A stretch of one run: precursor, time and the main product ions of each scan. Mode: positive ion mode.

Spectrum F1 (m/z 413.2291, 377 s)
185.1158,126
211.1006,92
235.1439,140
272.8885,93
291.0772,102
326.1716,53
329.1037,93
340.8621,62
351.1458,68
359.1520,123
375.2422,96
387.2558,110
388.2639,134
395.3161,65
413.2285,999

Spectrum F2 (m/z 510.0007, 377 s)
246.9962,234
262.1735,266
269.0002,269
301.1572,331
304.8920,201
320.9636,260
321.1400,224
325.2685,227
339.9602,201
351.2229,331
358.9689,253
368.0447,263
371.9299,246
372.9081,266
382.2312,295
383.8200,279
394.4803,224
395.4816,772
395.9921,221
412.1751,276
413.1791,266
416.9727,211
424.4716,999
442.2784,234
442.4855,246
451.4818,250
454.9592,237
507.3335,227

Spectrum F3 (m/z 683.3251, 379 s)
185.0109,77
304.9816,84
309.1595,96
325.8699,53
371.1612,105
371.9634,57
387.1575,63
425.1205,61
449.1202,31
497.0481,82
506.8305,99
527.1994,68
532.9929,65
545.0901,55
550.0195,27
561.0063,40
571.7216,117
584.8428,54
595.1481,78
621.8797,45
626.0760,103
643.3112,55
645.2942,63
669.2922,39
671.7643,46
681.0515,51
681.4144,41
683.3287,999

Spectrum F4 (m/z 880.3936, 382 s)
200.9070,33
214.0883,36
260.1529,31
341.1725,45
378.2485,32
379.2363,42
399.8393,32
410.9081,35
453.2241,29
457.4537,47
504.2679,34
512.2071,56
523.1707,37
525.9615,46
551.2445,34
562.3222,35
596.2707,36
612.6767,57
635.2712,32
692.6653,49
700.3455,43
724.9172,34
794.9898,30
820.3778,248
822.3698,40
834.0479,38
878.8738,40
880.3948,999

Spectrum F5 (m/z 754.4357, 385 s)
226.1170,193
344.1753,158
350.0398,228
359.1834,140
383.2915,189
389.1849,154
416.7093,191
451.0322,156
459.2159,144
471.1941,160
478.3332,183
494.1400,189
503.2520,164
504.2590,144
520.2718,999
533.3362,156
554.7898,164
564.6250,220
574.5569,183
589.2914,220
590.8357,142
598.3569,146
607.3155,252
620.8102,226
704.3950,156
711.9536,260
738.4163,146
746.4141,211

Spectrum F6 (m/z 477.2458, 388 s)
184.0916,136
239.1426,98
255.1232,82
256.9138,144
268.7735,165
295.1510,66
305.7204,144
393.1782,50
397.1886,385
397.3709,41
398.2021,78
409.0504,100
418.9722,141
419.2368,91
434.1011,48
452.8016,129
475.3000,59
477.2471,999

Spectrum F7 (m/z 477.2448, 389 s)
176.1152,89
205.1289,76
237.0936,115
263.0729,55
283.1709,90
294.9012,88
313.0140,97
344.2639,90
397.1843,432
398.1852,85
398.2688,42
417.2221,97
425.1309,141
462.9160,118
477.2430,999

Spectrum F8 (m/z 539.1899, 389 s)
209.1365,68
212.9083,125
243.0719,76
263.0378,85
281.1529,137
307.0226,125
309.0678,96
326.9251,133
329.1018,82
330.9194,161
332.8884,76
347.1214,85
351.2499,106
375.1363,81
400.8530,129
404.4809,128
404.9865,92
413.1383,68
415.1739,73
417.1524,80
433.0688,104
436.9875,70
455.2031,173
463.1405,70
481.0800,72
504.2953,89
525.0768,115
539.1910,999

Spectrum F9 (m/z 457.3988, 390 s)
240.9885,73
258.0981,77
263.9732,56
265.2512,96
276.9347,74
292.1375,145
313.2691,180
317.1478,95
321.1411,60
322.9769,78
327.1903,85
346.2060,109
347.1792,82
352.3194,116
356.9881,115
363.9022,75
380.3178,338
381.9763,99
388.0148,95
397.4130,56
398.3300,595
399.3347,356
430.1146,123
457.4038,999

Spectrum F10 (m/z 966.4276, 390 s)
188.9453,65
259.1443,71
261.1284,54
331.2120,56
344.2395,55
367.2117,70
404.2551,61
405.2713,64
409.2459,56
453.1730,60
552.5121,56
575.3368,59
600.0870,55
676.6171,55
820.0585,70
828.0566,56
834.4935,64
848.4045,56
848.8563,52
869.1996,65
884.9698,68
906.2532,61
906.3984,224
907.3959,124
907.4540,54
916.9484,53
941.0351,51
966.4250,999

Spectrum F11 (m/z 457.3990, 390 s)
193.1239,75
198.0897,76
203.1052,79
204.1065,79
212.1057,64
217.0447,114
217.1535,71
223.2073,60
239.1508,69
266.9496,99
269.0299,85
279.3267,97
282.2778,108
316.1638,68
320.8474,72
334.3267,86
337.3302,64
370.0963,88
373.1623,67
379.1241,104
380.3169,452
398.3282,556
398.4024,64
399.3267,137
418.8641,72
431.9457,71
455.1990,127
457.3994,999

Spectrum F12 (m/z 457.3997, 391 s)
183.0847,95
217.1502,101
228.0986,97
231.0982,79
248.1805,122
249.1139,67
267.1212,83
273.2062,87
303.1767,59
313.2650,76
317.1808,66
323.0565,63
327.2833,84
330.2151,86
334.3096,79
336.3257,258
348.9539,76
357.0139,104
357.2126,69
359.2346,87
380.3130,599
398.3298,460
399.3295,166
400.3380,112
407.1643,85
415.1443,116
436.0267,85
457.3932,999

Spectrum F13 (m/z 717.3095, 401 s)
248.1465,193
264.8014,152
275.1820,886
290.1601,145
297.1633,143
303.2033,108
315.0970,173
335.1999,168
390.6985,145
392.8287,108
398.1196,115
404.9204,191
416.2426,95
451.1338,168
476.4121,118
537.2421,129
597.2595,230
597.3210,95
598.2706,228
599.2679,214
638.6519,113
657.2780,999
658.2834,179
659.3059,272
696.9446,108
703.0498,101
715.4600,106
717.3143,594

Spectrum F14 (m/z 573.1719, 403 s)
233.0795,36
235.0908,44
266.0656,38
288.9589,67
305.0663,35
325.0505,34
345.2292,43
353.1936,43
363.0870,35
371.1571,64
375.9977,37
380.3266,47
381.0993,60
389.0870,43
401.2318,53
407.0486,35
420.9085,37
422.2107,38
436.9521,47
446.2480,42
451.1414,52
469.1342,44
512.2161,38
513.2056,32
521.0442,43
571.2614,64
571.4155,43
573.1730,999

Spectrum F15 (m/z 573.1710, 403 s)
185.9847,48
208.8843,57
210.8714,34
224.9956,71
227.0277,76
233.0794,128
237.1665,50
246.8233,53
265.1602,68
282.1002,37
298.9750,45
334.8665,32
340.1862,45
343.8516,55
345.0597,59
360.7986,39
368.8809,54
407.0002,38
408.0590,37
413.2594,58
439.3795,82
451.9159,45
454.2441,57
475.0019,35
485.0689,31
533.1313,38
559.1715,37
573.1726,999

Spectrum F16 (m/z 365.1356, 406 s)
199.1309,85
242.8265,55
243.1015,146
250.8781,92
284.3037,202
288.0793,74
311.1791,76
327.2127,70
329.1190,125
330.9186,42
345.2033,83
363.2152,109
365.1306,999

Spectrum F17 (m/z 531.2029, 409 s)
222.1457,24
267.0926,44
282.1486,27
285.1004,192
289.1372,22
301.0862,24
303.1060,166
333.1728,22
367.1745,24
368.1895,30
413.1464,223
413.2440,24
414.1512,48
451.3474,41
477.2099,23
495.2267,551
496.2314,166
497.2288,26
497.2488,25
513.1938,25
531.2043,999

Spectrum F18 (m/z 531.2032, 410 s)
267.0935,51
285.0991,342
303.1123,149
413.1464,287
414.1452,48
451.3331,60
495.2252,999
496.2301,266
497.2200,51
531.2038,965

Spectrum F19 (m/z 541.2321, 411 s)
203.0195,21
239.1542,34
279.1675,19
285.1013,101
293.1428,24
303.1065,65
307.0692,24
313.0894,23
321.1246,18
342.9124,22
373.1561,18
385.1932,89
390.1055,19
401.0935,19
404.1997,24
413.1467,141
423.1469,21
433.9534,22
444.2481,17
477.2168,20
479.1906,17
479.2655,139
480.2708,175
481.2648,21
495.2243,298
496.2320,78
498.2318,36
541.2311,999

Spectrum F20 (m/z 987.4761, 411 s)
479.2613,117
480.2827,50
495.2133,50
531.2009,999
532.2079,242
533.2008,229
589.1631,48
645.0847,72
661.1031,63

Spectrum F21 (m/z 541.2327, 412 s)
212.9374,111
231.1199,119
267.0899,157
285.1026,68
297.1428,119
313.0876,166
328.9124,105
332.9602,109
337.0945,108
364.9154,143
365.1321,219
408.3140,66
430.2222,76
442.2340,131
442.4838,130
453.9433,63
479.2534,409
480.2637,285
481.2670,256
481.3058,60
495.2336,194
496.2271,183
497.2403,103
499.2600,63
533.2001,99
537.0136,69
539.3932,92
541.2262,999

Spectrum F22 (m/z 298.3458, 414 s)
165.9776,422
166.9843,25
181.0985,22
184.0114,35
186.2193,115
197.9588,53
198.0450,50
199.0443,38
202.1558,21
223.0327,29
224.0366,31
224.1163,51
225.0440,22
226.0530,56
237.0479,22
241.2411,25
242.0119,35
242.2097,41
257.0115,34
258.1430,19
263.1073,26
265.0700,18
266.9991,60
268.0135,331
269.0209,35
298.3440,999

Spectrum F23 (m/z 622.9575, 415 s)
184.0703,83
195.1437,82
213.0742,82
218.1145,66
240.1073,97
255.0939,107
268.8973,69
273.1700,66
321.1828,121
322.9745,999
323.9840,368
324.9655,67
325.9746,73
380.8169,86
408.8110,56
414.9224,44
415.9856,80
434.9478,116
439.1920,61
455.0712,65
477.9876,120
482.0579,93
494.6834,61
503.2582,74
530.8854,61
540.0103,71
619.4454,108
620.9705,78

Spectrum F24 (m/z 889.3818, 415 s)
217.1002,170
268.8427,124
291.2331,143
292.1628,149
333.8513,149
344.2141,146
426.6979,179
441.0048,113
480.2693,122
507.9086,114
526.2310,108
563.5201,141
577.3169,106
582.2298,125
583.7754,154
609.2723,149
651.2504,113
684.7026,138
702.8589,143
709.3257,109
753.0603,122
829.3647,463
830.3992,198
831.3947,179
836.4200,185
853.4095,117
886.5282,128
889.3706,999

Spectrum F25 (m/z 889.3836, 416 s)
271.0088,117
318.8845,101
340.9221,117
359.2169,97
369.9833,86
407.0883,97
447.2620,84
498.7729,116
527.4907,98
530.9810,90
535.0615,118
547.3431,146
563.4949,89
616.7756,88
619.2910,101
649.4125,125
670.1089,130
724.9783,96
727.8352,94
742.2154,88
758.0080,101
769.3352,112
792.3292,113
810.9855,89
829.3597,342
830.3457,97
874.0624,90
889.3845,999

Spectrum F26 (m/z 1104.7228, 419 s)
188.0465,81
227.1466,61
300.2960,62
424.3836,91
434.1583,81
479.2720,57
503.2949,88
517.2949,61
538.4828,64
550.4834,90
552.5049,157
660.5004,61
663.3333,56
681.6253,78
682.6294,999
683.6461,283
684.6525,92
698.1090,57
735.5892,95
739.4172,55
742.1130,88
763.2146,72
838.9981,72
879.6096,86
895.8637,91
943.9836,66
992.9480,71
994.2345,62

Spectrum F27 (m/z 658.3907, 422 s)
222.9894,64
227.0769,59
268.8110,61
285.1349,52
299.0433,74
301.1461,102
304.1266,64
313.1182,73
320.1011,79
337.1042,55
347.1629,58
360.0833,50
370.1909,65
380.2411,999
381.1245,79
381.2434,262
381.2975,57
412.2852,57
447.2366,62
479.4043,62
513.0219,57
543.2004,107
544.2091,49
583.2916,50
593.5444,53
600.2370,60
619.3802,61
619.9023,60

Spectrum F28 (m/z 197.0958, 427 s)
177.0669,164
177.1776,51
178.0758,999
179.0903,353
180.0883,130
181.0639,408

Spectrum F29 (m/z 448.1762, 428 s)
179.0179,54
212.0548,41
219.1049,54
221.1329,59
222.0060,48
232.0461,124
241.0456,58
243.1541,72
247.0445,47
258.0716,50
271.1419,61
273.1361,71
274.0623,87
281.1658,45
303.1062,52
318.9793,65
355.1956,42
369.2434,49
383.2028,44
384.2015,50
385.2852,69
386.2016,49
400.1385,58
404.1847,999
405.1903,168
406.1886,161
413.2411,52
448.1778,314

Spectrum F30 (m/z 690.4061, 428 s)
173.0813,217
193.1205,77
211.1338,151
217.1049,212
229.1427,109
255.1575,338
256.1607,129
273.1688,72
321.1725,55
327.1452,58
345.1630,71
350.6937,50
383.2113,52
401.2148,560
402.2238,155
404.1861,89
427.2302,83
433.4924,57
445.2466,177
446.2465,104
447.2450,49
483.3035,48
555.2802,51
573.2860,148
629.3493,87
630.3570,47
673.3741,999
674.3795,292

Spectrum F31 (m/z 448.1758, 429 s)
181.0229,67
223.1453,85
232.0408,116
233.0586,76
248.8036,60
251.0759,118
253.2169,88
263.1024,71
273.0482,89
281.1800,62
292.1534,109
294.9994,72
301.0850,64
302.9175,69
312.0143,82
313.0794,63
320.2122,61
361.1152,67
376.0983,72
387.0622,81
404.0814,70
404.1890,999
404.7824,72
405.1942,263
406.2207,87
422.1847,66
445.2791,78
448.1760,829

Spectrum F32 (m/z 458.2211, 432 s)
169.9880,118
181.1197,84
184.0422,280
185.0413,76
210.0550,105
228.0681,388
237.0434,93
247.2005,145
248.1290,92
249.1588,89
283.1881,74
291.2426,87
294.2400,101
302.9990,65
306.1957,71
329.1740,93
348.1415,73
357.1792,63
372.0719,98
390.2510,72
394.1909,87
395.3124,80
419.2014,59
435.2121,84
447.3035,86
455.2749,999
455.3600,66
456.2803,379

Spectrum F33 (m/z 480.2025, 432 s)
184.0409,254
210.0636,165
232.0400,128
235.1656,77
314.2294,83
315.1518,101
331.2111,87
341.1901,95
349.2803,84
351.1497,91
357.1761,244
358.1789,120
375.1924,123
382.2025,140
383.2012,78
404.1864,999
405.1919,136
406.1953,101
414.1773,179
420.2516,74
435.1470,67
450.6625,74
461.2660,98
463.2873,69
467.2739,77
477.2990,95
477.3917,84
480.2018,431

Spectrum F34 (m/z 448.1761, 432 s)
173.1316,93
232.0437,44
327.2361,62
404.1844,604
405.1882,188
406.1855,63
448.1761,999

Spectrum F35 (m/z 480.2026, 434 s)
173.1322,57
184.0461,93
195.1412,55
203.0566,59
210.0588,191
228.0659,344
251.0551,59
255.2032,100
276.1909,82
299.1485,55
329.1456,57
339.1647,159
347.2070,54
357.1648,75
358.1850,59
375.1774,97
382.2021,84
383.2075,63
384.2071,72
404.1859,999
405.1899,250
406.1801,224
411.2026,61
412.2072,68
432.1873,73
450.2600,63
463.2862,85
480.2008,312

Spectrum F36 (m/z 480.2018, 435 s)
173.1324,64
184.0534,104
185.1307,147
204.0891,80
210.0571,164
211.0685,63
215.1512,116
219.1151,67
222.0793,63
222.1020,107
228.0699,119
229.0759,73
232.0357,181
291.1769,100
308.0548,66
325.0211,72
327.0934,79
337.1533,64
355.1971,76
376.6971,101
382.2016,337
404.1870,999
405.1856,279
414.1626,91
415.1739,78
433.1464,74
442.1490,63
480.2018,442

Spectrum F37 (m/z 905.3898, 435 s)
209.1160,40
362.2338,41
382.2075,123
383.2040,58
404.1868,486
405.1882,95
406.1775,79
448.1736,612
449.1792,145
480.2015,999
481.2024,208
482.1960,51
482.2786,43

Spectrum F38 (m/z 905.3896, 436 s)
273.1777,67
305.1936,104
312.1747,62
356.7812,67
382.2152,80
403.2263,61
404.1843,559
405.1925,185
406.1878,105
425.7541,79
434.6615,76
448.1759,583
449.1890,150
449.2804,60
476.2090,58
479.1927,69
479.2914,74
480.2021,999
481.2019,326
482.2192,120
495.4692,65
550.7545,59
589.3545,56
689.9355,73
771.2482,56
779.5383,68
791.8027,69
868.9946,66

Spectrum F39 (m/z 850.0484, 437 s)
299.2518,41
323.0590,52
417.1802,42
447.7224,50
448.1783,122
695.0067,42
779.6074,44
808.0040,999
808.9958,158
809.9778,70

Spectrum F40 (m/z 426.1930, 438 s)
177.1053,201
200.0252,166
208.0849,121
208.1286,178
210.0659,111
218.0425,140
219.0047,305
221.0004,137
224.0496,712
232.1120,307
234.0177,383
246.9993,219
248.0197,122
259.1805,162
262.0138,136
273.0608,193
277.1727,122
291.1549,118
299.0688,237
301.0822,190
316.0858,291
317.1012,258
329.0793,222
343.0498,111
344.0890,999
345.0906,173
353.1008,117
423.4577,130

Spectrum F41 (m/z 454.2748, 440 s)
184.0561,55
239.1051,68
239.1409,999
240.1508,240
250.7961,62
256.1390,87
264.1563,78
266.9564,83
272.1961,91
281.1496,73
286.0802,83
287.1844,57
296.0477,69
305.0712,65
319.1955,72
327.2347,81
329.1568,114
329.2099,46
343.2004,56
349.1948,78
357.1532,71
377.1827,86
391.2768,62
411.1983,65
452.5030,60

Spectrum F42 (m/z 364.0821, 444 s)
169.1011,68
172.0918,96
175.0849,141
175.9954,69
181.0664,199
183.0739,67
197.0959,123
198.1031,101
199.0432,140
200.8563,83
218.1945,93
223.1053,308
225.0530,75
236.0476,132
236.2000,257
255.0603,77
260.0212,578
261.0303,296
269.2495,108
286.0305,938
287.3187,128
288.0311,332
326.9510,83
331.2109,91
340.3168,128
344.1690,65
359.1277,165
364.0805,999

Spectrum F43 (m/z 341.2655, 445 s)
191.0133,90
243.1785,81
265.1616,126
282.1453,95
288.1557,83
299.1865,96
323.2066,55
324.0824,70
325.2229,171
326.2214,148
339.2154,134
341.2656,999

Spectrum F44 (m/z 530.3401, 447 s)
199.1082,77
208.1145,195
229.0496,68
257.1336,72
278.8124,62
285.1649,114
298.1612,74
344.0996,81
360.2179,999
360.3284,112
360.7189,697
361.2182,156
361.7149,105
362.2206,75
365.1890,95
366.1444,154
369.2447,204
369.7257,77
373.2089,74
387.1836,61
395.4875,80
399.0487,75
430.2694,61
448.1039,79
451.2812,75
451.9745,102
475.1529,100
527.3428,171

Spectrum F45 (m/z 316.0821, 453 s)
167.9925,93
188.1063,112
244.9123,47
255.2143,90
260.0168,999
270.2785,87
316.0854,198

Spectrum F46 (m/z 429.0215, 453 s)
167.9931,114
230.0636,51
234.0435,99
262.0364,999
263.0362,212
264.0332,80
384.2391,43

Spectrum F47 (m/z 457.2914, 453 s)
179.1029,69
183.1207,57
211.1081,63
218.1348,82
224.1207,53
238.2157,61
240.1176,81
247.1138,57
278.2526,101
287.0168,53
301.1725,67
380.0586,62
389.3513,58
399.1263,35
399.2343,95
399.3074,60
438.2316,66
441.2809,55
457.2932,999

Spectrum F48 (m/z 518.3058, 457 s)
188.1448,349
189.1438,147
197.1067,217
200.0118,114
228.1071,115
269.0683,93
287.1451,128
298.0999,92
310.1785,546
311.1815,114
311.2949,116
330.3030,111
336.2003,142
362.2071,115
377.1949,101
377.8844,105
391.2082,165
398.2678,92
409.1519,137
414.2424,999
415.2460,168
429.0788,106
429.3255,132
454.9305,121
462.2036,93
462.2820,102
474.2473,139
495.2216,92

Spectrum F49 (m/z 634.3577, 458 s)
202.1591,175
208.1096,127
213.1186,199
215.1648,135
216.1791,148
221.1189,142
260.1613,540
267.1752,135
278.1744,416
288.1594,120
320.1838,228
338.1969,143
341.1685,132
348.2030,124
356.1194,167
363.2738,121
385.1371,131
401.2083,145
446.2425,134
452.1953,121
454.2893,161
462.2065,123
514.3216,126
522.2302,218
556.4012,151
574.3284,408
631.0202,150
634.3531,999

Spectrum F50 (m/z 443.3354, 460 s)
221.1129,42
245.1065,51
275.2790,70
279.2430,34
282.1631,49
303.1942,48
310.2845,20
326.2066,19
331.3000,62
335.1487,24
344.0658,41
359.1880,94
361.0944,34
361.2565,36
371.0649,40
373.2818,40
377.1982,31
380.1155,57
384.2614,35
409.2669,25
443.3347,999

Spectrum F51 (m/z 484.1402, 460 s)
190.1213,70
191.1037,87
195.0757,83
207.1140,140
209.1136,81
213.0894,61
218.1471,89
219.1166,76
221.0803,75
232.1345,97
268.1946,119
276.0108,62
279.1331,71
283.1710,88
283.2161,61
302.0263,73
314.8008,58
317.0943,73
319.1761,68
358.1007,59
361.2706,55
380.0771,999
381.0779,102
382.0842,135
400.1888,77
427.1118,70
427.2495,89
450.3304,69

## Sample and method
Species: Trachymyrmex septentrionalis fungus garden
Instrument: maXis
Study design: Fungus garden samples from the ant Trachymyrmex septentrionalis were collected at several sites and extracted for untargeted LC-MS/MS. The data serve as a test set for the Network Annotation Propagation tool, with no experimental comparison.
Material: fungus garden
Method: C18 reversed phase, ESI, maXis Q-TOF
Extract: dichloromethane/methanol
Dataset: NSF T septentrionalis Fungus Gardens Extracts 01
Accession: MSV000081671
